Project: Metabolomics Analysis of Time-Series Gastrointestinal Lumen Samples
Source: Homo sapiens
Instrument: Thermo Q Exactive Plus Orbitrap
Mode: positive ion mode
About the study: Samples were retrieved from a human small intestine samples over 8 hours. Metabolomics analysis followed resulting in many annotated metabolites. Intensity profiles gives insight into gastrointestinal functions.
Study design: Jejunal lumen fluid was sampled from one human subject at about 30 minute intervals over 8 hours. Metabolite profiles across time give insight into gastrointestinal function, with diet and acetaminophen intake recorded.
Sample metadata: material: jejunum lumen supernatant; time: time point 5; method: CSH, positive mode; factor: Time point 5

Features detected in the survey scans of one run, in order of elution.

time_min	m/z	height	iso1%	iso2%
4.41	442.3556	2.9e5	13	-
4.41	532.4747	2.6e5	37	-
4.41	449.3394	1.8e5	32	-
4.41	476.4115	1.6e5	-	-
4.41	453.3356	1.3e5	-	-
4.41	477.4431	9.7e4	-	-
4.42	142.0043	3.3e5	-	-
4.42	196.1599	1.6e5	-	-
4.44	214.0678	1.7e5	-	-
4.44	424.8982	1.5e5	-	-
4.44	220.0517	1.2e5	-	-
4.45	214.1474	6.5e5	-	-
4.45	772.5515	3.2e5	41	-
4.45	187.0623	2.9e5	-	-
4.45	198.1968	1.4e5	-	-
4.45	808.5728	1.2e5	-	-
4.45	158.0355	1.2e5	-	-
4.45	215.1058	1.1e5	-	-
4.45	398.8990	9.8e4	-	-
4.45	294.2440	9.7e4	-	-
4.46	469.3305	5.6e5	29	-
4.46	548.4694	1.9e5	37	-
4.46	441.3355	1.8e5	-	-
4.46	217.1056	1.5e5	-	-
4.46	214.1164	1.4e5	-	-
4.46	488.8742	1.3e5	-	-
4.46	457.3095	1.2e5	-	-
4.46	239.2255	1.2e5	-	-
4.46	130.1619	1.0e5	-	-
4.46	142.0043	3.8e5	-	-
4.46	258.1507	1.2e5	-	-
4.47	252.0466	1.2e5	-	-
4.48	466.8868	1.2e5	-	-
4.48	237.0771	1.2e5	-	-
4.48	164.9307	1.2e5	-	-
4.48	346.8822	1.2e5	-	-
4.48	478.8458	9.8e4	-	-
4.49	462.1484	4.1e5	47	23
4.49	430.2451	1.7e5	-	-
4.49	196.1619	1.3e5	-	-
4.49	608.8789	1.3e5	-	-
4.49	414.8699	9.9e4	-	-
4.50	214.0334	6.5e5	-	-
4.50	214.1061	4.7e5	-	-
4.51	540.8913	1.6e5	-	-
4.51	689.5612	1.4e5	23	-
4.52	830.5723	1.6e5	50	-
4.52	742.5401	1.1e5	-	-
4.53	456.8582	1.0e5	-	-
4.53	752.5230	2.7e5	33	-
4.53	802.5389	1.5e5	-	-
4.53	570.5492	1.1e5	38	-
4.53	211.1943	1.1e5	-	-
4.54	131.1629	5.7e5	-	-
4.55	696.5433	4.2e5	45	-
4.55	336.2518	1.5e5	-	-
4.56	214.1456	6.4e5	13	-
4.56	808.5733	5.0e5	44	-
4.56	159.0271	1.2e5	-	-
4.56	196.1809	1.8e5	-	-
4.56	198.1956	1.2e5	-	-
4.56	315.2112	1.2e5	-	-
4.56	158.0352	1.1e5	-	-
4.56	215.1058	1.1e5	-	-
4.59	569.3656	1.8e5	-	-
4.60	576.4681	6.7e5	39	-
4.60	632.5308	4.4e5	47	-
4.60	618.5149	4.2e5	60	-
4.60	792.5566	3.7e5	41	-
4.60	415.2740	2.0e5	-	-
4.60	589.4625	1.3e5	-	-
4.60	138.0919	1.1e5	-	-
4.60	214.0364	3.8e5	-	-
4.61	141.1391	1.1e5	-	-
4.61	294.2438	1.1e5	-	-
4.62	779.5427	2.5e5	-	-
4.62	759.5658	1.3e5	-	-
4.62	198.1967	1.2e5	-	-
4.62	196.1197	9.9e4	-	-
4.63	214.1501	5.8e5	-	-
4.64	870.5269	4.9e5	44	-
4.64	860.4986	1.3e5	-	-
4.64	195.1356	1.2e5	-	-
4.64	938.5154	1.1e5	-	-
4.65	828.5543	3.2e5	57	-
4.65	896.5428	1.2e5	-	-
4.65	158.0199	1.0e5	-	-
4.67	214.0747	4.7e5	-	-
4.67	569.3868	1.6e5	-	-
4.69	718.5406	1.8e5	22	-
4.69	850.2548	1.1e5	-	-
4.69	429.2416	6.1e5	-	-
4.69	368.3901	1.7e5	-	-
4.69	755.5588	1.5e5	-	-
4.69	385.3481	1.4e5	-	-
4.69	210.0591	1.3e5	-	-
4.69	215.1058	1.1e5	-	-
4.70	717.5933	5.0e5	40	8
4.70	809.5788	1.6e5	20	-
4.70	158.1909	1.1e5	-	-
